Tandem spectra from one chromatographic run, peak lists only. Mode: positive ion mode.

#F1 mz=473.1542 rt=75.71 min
(103.075 4)
(116.967 17)
(134.978 3)
(167.153 2)
(195.035 100)
(237.081 37)
(361.156 8)
(417.216 14)

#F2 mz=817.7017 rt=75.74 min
(183.982 100)
(184.934 12)
(185.984 3)
(676.728 3)
(677.668 2)
(799.697 27)
(800.663 7)

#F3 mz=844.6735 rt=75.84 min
(184.001 100)
(185.036 17)
(524.604 3)
(548.644 4)
(572.578 3)
(599.650 3)
(600.564 5)
(660.698 3)
(827.705 28)
(828.734 17)

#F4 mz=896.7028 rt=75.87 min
(184.024 22)
(293.138 3)
(311.285 5)
(313.331 6)
(549.526 4)
(551.495 100)
(552.330 2)
(573.548 2)
(575.497 22)
(577.509 8)
(597.525 6)
(599.551 23)
(601.572 8)
(623.484 30)
(625.467 3)
(651.577 7)
(837.650 2)
(861.694 4)
(878.873 10)
(879.771 83)
(881.033 2)

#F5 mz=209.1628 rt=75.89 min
(95.035 10)
(108.122 5)
(109.102 7)
(110.063 3)
(111.088 10)
(113.093 3)
(123.117 4)
(125.071 4)
(133.047 3)
(135.093 6)
(137.078 4)
(149.053 31)
(151.127 16)
(152.081 100)
(153.039 9)
(163.071 5)
(164.164 2)
(166.157 6)
(167.042 15)
(168.171 3)
(173.109 4)
(176.057 3)
(177.057 3)
(181.121 5)
(189.176 3)
(191.080 97)
(192.111 36)
(192.860 3)

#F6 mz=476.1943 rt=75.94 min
(93.071 8)
(100.111 100)
(146.984 5)
(149.044 37)
(167.054 15)
(199.002 5)
(221.082 27)
(225.041 39)
(239.093 24)
(281.048 12)
(295.102 18)
(299.060 31)
(433.458 6)
(458.387 9)

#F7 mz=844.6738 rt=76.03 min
(183.998 100)
(184.987 6)
(523.580 4)
(547.438 3)
(599.526 3)
(826.717 12)
(827.709 10)

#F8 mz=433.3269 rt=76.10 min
(98.984 100)
(100.112 4)
(149.022 37)
(208.951 22)
(210.948 26)
(212.946 3)
(320.915 5)
(322.913 3)

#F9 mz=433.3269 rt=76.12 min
(85.084 34)
(127.052 50)
(141.060 60)
(148.993 25)
(167.027 3)
(208.791 7)
(210.990 5)
(239.288 12)
(275.021 100)
(275.706 2)
(289.077 77)
(293.106 21)
(307.197 23)
(318.989 9)
(320.887 70)
(321.820 8)
(322.854 51)
(323.818 6)
(333.209 2)
(343.218 2)
(345.059 5)
(375.167 6)
(376.370 4)
(389.241 2)
(397.288 3)
(415.173 26)
(416.300 15)
(425.106 3)

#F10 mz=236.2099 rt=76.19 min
(116.967 42)
(134.978 4)
(195.034 100)
(236.212 2)

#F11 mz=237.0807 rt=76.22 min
(106.934 3)
(116.967 100)
(117.970 50)
(134.977 7)
(145.168 3)
(178.121 11)
(189.130 2)
(195.034 46)
(196.038 100)

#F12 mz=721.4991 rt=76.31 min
(184.018 100)
(185.060 8)
(299.267 4)
(401.462 4)
(420.305 4)
(421.325 4)
(449.321 8)
(483.536 4)
(493.565 7)
(497.547 6)
(537.610 7)
(580.647 9)
(597.494 8)
(611.494 4)
(630.057 6)
(633.525 4)
(643.722 3)
(646.633 4)
(647.521 6)
(661.592 12)
(663.516 6)
(664.328 4)
(675.504 5)
(677.504 5)
(678.545 5)
(685.570 6)
(703.528 42)
(704.581 15)

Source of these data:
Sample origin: Mus musculus
Material: lung
Strain: C57BL/6J
Method: LC-MS/MS lipidomics, HSS T3 column, Velos Orbitrap, positive mode
Dataset: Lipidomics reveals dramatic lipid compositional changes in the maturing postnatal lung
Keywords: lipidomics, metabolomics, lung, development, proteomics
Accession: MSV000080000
